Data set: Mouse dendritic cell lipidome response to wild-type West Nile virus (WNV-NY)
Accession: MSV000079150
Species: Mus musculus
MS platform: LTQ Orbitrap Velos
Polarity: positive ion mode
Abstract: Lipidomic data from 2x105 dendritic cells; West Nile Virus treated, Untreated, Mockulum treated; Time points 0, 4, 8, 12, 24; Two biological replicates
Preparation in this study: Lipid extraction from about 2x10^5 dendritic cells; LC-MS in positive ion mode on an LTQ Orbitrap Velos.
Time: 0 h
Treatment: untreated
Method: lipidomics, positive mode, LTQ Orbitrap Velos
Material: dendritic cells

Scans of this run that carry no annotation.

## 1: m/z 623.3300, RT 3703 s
117.0112	100
147.0220	15
165.0328	19
215.0852	14
331.0892	13
353.1909	29
361.1002	49
387.1524	23
417.1630	87
623.3253	33

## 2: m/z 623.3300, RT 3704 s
361.1213	17
387.2014	2
417.1825	100
417.8883	4
567.3268	6

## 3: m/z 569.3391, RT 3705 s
240.9860	14
323.0651	86
325.0808	16
337.0804	17
339.0608	20
389.1491	14
405.1440	100
407.1595	28
487.2236	30
489.2390	15

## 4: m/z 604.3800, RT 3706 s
223.0996	26
241.1634	36
279.1170	100
297.2064	33
335.2112	26
343.1391	15
353.2281	24
437.2862	15
493.2703	74
549.2999	51

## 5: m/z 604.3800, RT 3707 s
223.0934	20
241.1124	33
279.0679	100
297.0905	36
335.2113	33
343.1036	19
399.2330	20
437.1895	20
493.1812	59
549.3477	58

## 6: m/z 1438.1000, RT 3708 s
706.5970	98
720.6587	13
732.6006	100
733.5659	3
746.6643	16
889.6721	4
915.6742	7
1379.1147	8

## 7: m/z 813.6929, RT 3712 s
184.0533	100
185.0090	10
629.5990	24
673.6367	4
795.7806	6
796.7377	17

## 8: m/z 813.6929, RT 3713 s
184.0256	100
185.0385	12
629.6555	26
673.6891	3
795.9056	5
796.8143	17

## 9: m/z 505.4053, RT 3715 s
165.1869	6
283.1766	6
351.3181	6
432.5154	6
433.5214	28
445.4229	8
449.4265	41
477.5775	8
487.5363	100
488.4007	44

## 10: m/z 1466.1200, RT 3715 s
706.6935	6
732.6688	68
733.6738	100
734.6549	64
746.7072	9
747.6796	16
748.6946	8
760.7346	7
916.8143	7
1407.1810	6

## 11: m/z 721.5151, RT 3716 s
184.0221	100
185.0356	16
307.3043	12
308.3249	6
371.1452	8
580.6384	9
597.5729	5
661.5040	8
665.2679	6
703.5688	14

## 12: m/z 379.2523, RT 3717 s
193.0734	10
243.1259	16
259.1213	42
261.1367	62
275.1161	6
277.1320	21
311.1893	55
327.1844	10
329.1999	100
379.2529	45

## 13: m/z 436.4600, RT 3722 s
240.2342	13
268.2752	15
282.2805	26
296.2797	17
310.3229	18
324.3513	17
338.3674	18
352.3903	19
401.4594	48
419.4725	100

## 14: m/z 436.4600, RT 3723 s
254.2405	15
268.2569	18
282.3092	26
296.3102	19
310.3507	17
324.3902	21
338.3825	18
352.3756	21
401.4244	56
419.4737	100

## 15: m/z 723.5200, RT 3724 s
267.2274	2
359.2497	26
360.2805	35
361.2245	2
362.2728	9
363.3100	7
364.2733	100
365.2351	82
705.5658	35

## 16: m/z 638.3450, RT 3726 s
311.2945	2
337.0273	5
338.0312	2
393.0903	10
394.0945	7
525.1844	9
526.1882	26
581.2480	13
582.2516	100

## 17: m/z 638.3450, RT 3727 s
526.2028	4
581.2647	19
582.2740	100
583.2178	3
619.6174	3
620.7828	11
621.4431	14

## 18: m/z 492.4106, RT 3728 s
228.2070	15
282.2823	21
447.3700	100
474.4980	12
475.5177	3

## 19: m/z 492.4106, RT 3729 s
228.2334	14
282.2445	23
447.3687	100
474.4798	13
475.5039	3

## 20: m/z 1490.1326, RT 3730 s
732.5995	86
733.5118	2
746.6711	12
758.5956	100
772.6169	11
915.6721	6
941.8018	4
1431.2112	6

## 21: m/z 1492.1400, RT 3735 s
732.6571	96
733.6281	67
734.6664	61
746.7393	12
747.7637	13
758.6676	52
759.6599	89
760.6975	100
773.6436	10
774.6897	11

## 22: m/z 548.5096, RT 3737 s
123.1178	8
214.0657	13
247.2423	10
264.2714	12
282.2817	33
284.2979	100
309.3296	11
310.3345	14
399.1534	35
464.2334	9

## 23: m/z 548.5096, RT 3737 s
265.1916	4
282.2194	41
284.2801	25
310.3333	6
419.4240	7
475.3872	100
503.2905	5
506.5370	4
530.5707	53
531.4503	36

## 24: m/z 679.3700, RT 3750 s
124.9295	3
184.0751	100
185.0791	12
242.9366	4
260.7955	3
274.2412	3
354.7019	4
387.8330	4
475.1288	4
611.5496	3

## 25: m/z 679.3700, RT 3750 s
184.0396	100
185.0616	15
423.3893	10
472.4832	11
538.6728	18
607.5967	13
623.6285	30
660.7841	10
661.7419	57
662.6766	17

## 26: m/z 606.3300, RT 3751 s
223.0538	8
241.0647	6
279.1170	52
280.1205	37
297.1277	9
298.1312	7
335.1804	6
336.1836	7
494.1981	6
606.3248	100

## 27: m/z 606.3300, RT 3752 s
272.1700	42
279.0894	86
280.0717	38
297.0981	33
335.1694	87
336.1719	91
493.2182	39
494.2381	36
549.2968	52
550.2767	100

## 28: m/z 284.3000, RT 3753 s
81.0585	4
128.1460	3
158.1673	11
193.2276	4
200.1846	4
248.2480	25
249.2717	54
256.2617	10
266.3043	51
267.3128	100

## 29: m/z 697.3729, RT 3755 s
311.3841	16
323.3332	100
336.2755	6
340.0312	33
516.6013	8
517.6570	5
641.6673	5
678.9741	13
679.7918	36
680.4095	98

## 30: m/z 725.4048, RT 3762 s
333.3894	24
340.0492	22
351.3974	100
361.2893	6
362.4200	10
364.2992	27
365.3361	19
584.6965	12
707.9202	26
708.5725	37

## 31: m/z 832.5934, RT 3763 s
184.0271	100
355.1315	2
648.6666	5
649.6414	4
771.6445	3
772.5491	34
773.6379	15
814.6906	2

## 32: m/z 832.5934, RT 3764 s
184.0145	100
355.1932	3
577.6328	2
648.6777	8
649.6469	6
771.4945	6
772.6561	49
773.5726	18
814.8569	3
815.7556	3

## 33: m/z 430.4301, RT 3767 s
95.0876	6
98.9852	100
124.9930	5
139.0052	6
175.1888	5
208.9547	21
210.9525	10
292.7468	5
311.2983	19
360.0327	16

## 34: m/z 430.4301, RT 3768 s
208.9939	10
311.3027	25
312.2954	7
318.9216	56
319.8330	9
321.0247	100
341.1322	17
342.1596	32
343.0686	13
412.4708	26

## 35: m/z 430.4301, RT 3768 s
209.0154	17
311.3674	37
318.9941	72
319.9530	29
320.9214	100
341.1108	15
342.0750	41
343.0919	16
412.4657	31
413.5003	39

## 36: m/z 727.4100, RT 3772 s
333.3888	28
335.4159	21
363.4480	33
364.2986	100
365.3016	57
390.0806	34
586.6729	73
668.6489	45
709.9683	62
710.6816	100

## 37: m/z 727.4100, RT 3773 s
351.4091	68
352.3806	45
364.4088	85
365.3467	58
391.4599	21
586.7480	56
668.5900	42
708.9149	23
709.6844	64
710.5598	100

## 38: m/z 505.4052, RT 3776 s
281.0718	6
369.1893	7
433.4378	37
449.5282	9
450.2645	6
461.4583	8
474.2979	13
486.8461	7
487.5414	100
488.4851	47

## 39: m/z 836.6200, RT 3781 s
184.0047	100
184.9797	16
186.0872	3
651.6116	8
776.6814	5
777.6331	5
780.5098	3
818.8752	2
836.6206	11

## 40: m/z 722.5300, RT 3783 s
184.0752	100
185.0787	26
186.0795	11

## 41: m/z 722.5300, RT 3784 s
183.9623	100
185.0392	29
186.0087	18
359.3648	5
362.2886	4
364.2758	24
598.6014	3
663.5436	10
704.6331	10
705.6959	4

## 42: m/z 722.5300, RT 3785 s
184.0357	100
185.0455	31
186.0680	10
359.3443	10
364.2864	19
422.5062	3
598.5814	3
663.4980	15
704.7977	6
705.7301	5

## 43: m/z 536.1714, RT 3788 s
149.0465	43
167.0572	21
223.0659	10
254.2507	9
281.0542	42
299.0649	100
308.2976	10
344.9799	19
359.0320	17
415.0412	45

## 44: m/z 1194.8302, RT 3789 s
563.2806	26
619.3462	29
675.4286	48
729.2507	90
731.4791	69
784.5852	25
785.3921	96
787.5430	15
841.3269	100
897.3853	56

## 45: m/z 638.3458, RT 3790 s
147.1186	14
337.0268	47
338.0298	26
393.0902	55
394.0940	42
470.1265	16
525.1860	20
526.1886	77
581.2475	13
582.2513	100

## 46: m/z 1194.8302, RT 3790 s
563.3121	21
619.3894	24
675.4399	41
729.2839	75
731.5235	59
785.2754	100
840.6237	26
841.4640	67
897.4044	44
953.5236	13

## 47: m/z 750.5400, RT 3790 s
91.0553	17
93.0709	20
184.0751	38
266.2868	18
361.2776	32
364.2649	22
365.2680	20
385.2773	52
386.2810	100
387.2861	91

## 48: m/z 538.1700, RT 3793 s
149.0464	59
167.0572	26
281.0540	38
282.2819	51
283.0510	41
299.0647	86
299.3089	48
300.0652	40
301.0621	100
417.0390	96

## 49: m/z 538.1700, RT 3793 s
281.1914	24
282.1608	11
283.0671	13
299.3008	6
309.3347	3
447.4073	3
504.1906	4
505.1153	35
519.5171	5
521.0818	100

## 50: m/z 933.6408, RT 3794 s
94.8862	6
308.6747	6
317.9063	6
385.2752	7
452.2840	6
514.7040	6
693.3604	6
718.3146	6
821.4570	23
877.5151	100

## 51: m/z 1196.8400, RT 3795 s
219.1765	63
563.2339	71
564.2371	100
565.2397	52
620.3002	64
621.3028	36
676.3638	69
677.3663	48
732.4257	71
733.4291	66

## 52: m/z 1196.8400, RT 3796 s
730.3478	85
731.3839	73
732.4778	67
785.6429	57
786.4576	95
787.3947	61
841.5021	57
842.4642	100
843.4006	69
898.4720	58

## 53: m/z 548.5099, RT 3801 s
282.3162	48
284.3139	29
306.2214	5
310.3825	4
419.3849	6
474.4310	7
475.4457	100
492.5490	5
530.5952	73
531.5380	41

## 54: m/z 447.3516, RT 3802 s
85.1113	26
141.1062	73
149.0528	7
289.1223	100
307.2323	34
429.4875	4

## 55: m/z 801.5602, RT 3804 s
183.9893	13
203.0898	6
219.1170	100
560.3110	4
616.4182	3
660.6969	6
728.5602	7
782.7758	5
783.9612	16
784.6632	22

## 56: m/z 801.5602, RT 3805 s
184.0316	12
203.1113	6
219.1618	100
560.3673	4
660.6943	5
728.3435	8
782.9370	5
784.4005	32

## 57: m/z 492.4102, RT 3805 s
228.2319	17
265.2353	3
282.2957	32
447.3278	100
447.9626	3
473.5611	2
474.5376	16

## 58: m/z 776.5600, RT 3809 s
184.0388	6
385.3261	19
386.3158	37
387.3165	36
390.3220	93
391.3085	100
392.3132	71
436.4235	6
635.6009	60
758.6428	39

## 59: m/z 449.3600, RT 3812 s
141.1250	16
142.1880	14
289.1335	8
290.1755	24
291.1727	22
308.2075	8
403.4947	9
413.4815	13
431.5119	100
432.4665	8

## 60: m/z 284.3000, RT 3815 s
135.1369	4
136.1573	3
138.1410	3
158.1983	9
185.2249	3
227.2866	4
249.2733	42
256.2279	11
266.2906	35
267.2882	100

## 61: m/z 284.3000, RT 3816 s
102.1363	5
137.1313	3
138.1779	3
158.1031	15
222.9919	4
247.1703	8
248.2528	28
249.2930	50
266.2506	45
267.2846	100

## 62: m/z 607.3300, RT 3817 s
279.1479	27
280.1594	29
335.2122	17
336.2363	28
337.2141	20
494.2800	23
495.3009	18
550.4158	32
551.3903	100
589.7043	16

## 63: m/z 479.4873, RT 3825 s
387.4295	4
389.4272	6
405.4388	17
407.4147	15
425.4502	100
426.1101	4
461.4266	3

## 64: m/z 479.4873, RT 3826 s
389.4726	5
405.4774	18
407.4707	14
425.5226	100
426.1338	4
461.5196	4

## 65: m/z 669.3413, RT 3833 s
283.3314	6
295.2936	80
295.9924	3
311.3136	5
339.9936	33
613.2682	2
624.4336	3
650.9673	9
652.2648	100
652.9623	3

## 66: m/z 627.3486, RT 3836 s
91.0551	2
93.0709	2
95.0865	4
109.1024	2
365.1162	26
366.8876	4
367.1495	4
450.9835	9
459.1585	24
515.2219	100

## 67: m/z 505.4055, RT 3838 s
265.3167	6
267.2171	11
379.3961	7
415.4620	8
433.5291	9
449.4693	9
451.7037	9
469.5082	12
487.5099	100
488.4065	48

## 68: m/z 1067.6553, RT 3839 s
787.3394	8
843.4033	48
899.4667	74
955.5300	100
1011.5918	24
1067.6559	2

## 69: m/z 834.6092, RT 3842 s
184.0381	100
309.2460	2
650.7714	3
651.6772	2
774.5803	14
775.5410	9
816.6453	3
817.7485	3

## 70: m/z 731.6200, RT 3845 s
184.0233	100
184.8024	3
392.4086	2
590.6219	13
619.2961	3
675.3043	69
676.3293	25
682.3776	7
713.6481	15

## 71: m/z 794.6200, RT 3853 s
184.0409	56
614.7609	3
651.6705	4
652.7699	13
653.6403	100
735.6296	2

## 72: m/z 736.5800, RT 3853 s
184.0751	100
185.0787	26
186.0795	10

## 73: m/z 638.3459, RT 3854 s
283.2660	2
337.0266	5
393.0906	9
394.0946	8
470.1275	2
525.1855	8
526.1887	27
581.2479	16
582.2518	100

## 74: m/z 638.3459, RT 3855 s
526.2258	3
581.3235	21
582.3227	100
583.2491	3
619.6507	3
620.6620	5
621.4586	13

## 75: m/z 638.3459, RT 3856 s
526.2906	3
581.3712	20
582.3536	100
621.2999	20

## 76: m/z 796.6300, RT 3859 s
184.0136	100
185.0409	18
186.0176	5
654.6658	2
655.6187	15

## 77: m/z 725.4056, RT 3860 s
333.3654	11
340.0971	15
351.2974	49
361.3433	26
362.2500	39
364.2337	100
365.2716	82
706.9790	9
707.6681	39
708.4631	26

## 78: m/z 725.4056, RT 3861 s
333.3340	17
340.0016	16
351.3180	52
361.2786	25
362.2459	34
364.2654	100
365.2491	81
706.6505	5
707.6367	52
708.5544	27

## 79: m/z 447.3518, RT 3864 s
85.0869	24
99.1027	21
141.0606	76
148.9696	7
288.1523	5
289.1089	100
307.2202	37

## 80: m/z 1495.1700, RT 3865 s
734.6453	94
735.6647	87
748.6892	15
749.7263	14
760.6893	100
761.6879	91
774.6866	13
775.6876	14
944.7169	7
1436.3650	9

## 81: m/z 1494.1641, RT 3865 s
733.6675	2
734.6843	93
748.7253	12
760.7034	100
761.3558	2
774.7349	14
917.8009	5
943.7114	7
1435.2233	7

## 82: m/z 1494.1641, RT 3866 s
734.6561	99
748.6591	16
760.6450	100
774.6871	16
917.6775	6
943.6870	7
1435.3167	6

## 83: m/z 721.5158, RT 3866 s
184.0718	100
185.0585	27
186.0948	11
479.6593	4
552.6705	5
578.6566	13
579.5753	11
580.6256	73
649.3909	2
703.5687	8

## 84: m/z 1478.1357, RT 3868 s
718.6519	100
732.6887	13
734.6866	24
744.6583	39
748.7870	4
758.6749	4
760.6229	70
774.6938	15
943.7285	11
1419.2496	8

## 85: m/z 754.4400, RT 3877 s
340.0464	22
361.3192	16
362.4056	44
379.3754	40
380.4019	100
390.3044	18
392.3230	18
613.6008	50
736.6735	21
737.4761	46

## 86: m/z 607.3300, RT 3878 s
223.0540	2
241.0653	2
279.1173	11
280.1207	13
281.1233	6
298.1320	3
336.1838	2
495.2040	3
551.2688	3
607.3282	100

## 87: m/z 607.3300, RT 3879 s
279.1639	42
280.1373	40
298.1624	18
335.2189	22
336.2320	37
337.2433	22
494.3075	35
495.2974	25
550.3820	43
551.3838	100

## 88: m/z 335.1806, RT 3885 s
159.0822	2
215.1453	3
223.0541	8
243.1768	12
271.2083	10
279.1172	13
281.1336	2
283.1487	4
295.1488	7
335.1804	100

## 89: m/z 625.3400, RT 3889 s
361.1201	11
362.1154	14
363.1290	9
417.2125	47
418.1888	100
419.1552	69

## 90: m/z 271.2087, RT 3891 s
121.0741	7
158.1955	5
159.0723	42
187.1848	4
213.1328	4
215.0978	100
253.1729	6
254.2842	7

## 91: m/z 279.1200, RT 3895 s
159.1316	4
187.1154	6
193.0281	4
197.0981	2
205.0107	10
215.1073	31
221.1434	2
223.0431	100
225.0977	3
261.1464	4

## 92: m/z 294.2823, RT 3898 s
168.1484	23
175.1223	24
182.1988	38
198.1559	16
210.2511	34
238.2158	21
259.2851	56
265.3300	69
276.2671	19
277.2599	100

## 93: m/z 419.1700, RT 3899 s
147.0108	5
165.0687	4
280.1342	5
305.0347	4
306.0328	9
307.0380	8
361.0994	9
362.1421	47
363.1218	100
389.2133	11

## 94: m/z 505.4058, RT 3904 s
241.2946	7
249.2273	8
379.2997	7
449.4091	26
463.5142	9
469.4798	10
486.5684	8
487.5128	100
488.3829	54
496.8182	8

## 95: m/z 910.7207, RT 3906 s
308.2487	28
629.5748	30
646.7053	32
655.7043	93
848.0883	34
850.5944	33
863.6536	25
876.0603	60
892.8845	100
893.8074	42

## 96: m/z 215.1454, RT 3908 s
157.1515	4
159.0545	100
173.2064	6
187.1772	7
197.1510	11

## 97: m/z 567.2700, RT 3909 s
215.0801	29
281.2712	56
282.2848	75
309.3116	59
310.3371	100
311.3137	30
361.0997	79
503.2715	27
511.2251	91
549.4901	42

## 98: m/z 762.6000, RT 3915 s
184.0141	100
184.9865	25
185.9928	8

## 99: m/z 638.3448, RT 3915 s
337.0261	3
393.0900	8
394.0939	6
470.1262	2
525.1838	10
526.1890	26
581.2480	13
582.2520	100

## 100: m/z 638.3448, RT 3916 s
423.5027	2
526.3461	3
565.5960	7
566.6382	6
581.3094	17
582.3202	100
583.3653	3
619.7862	8
620.7878	11
621.4643	14
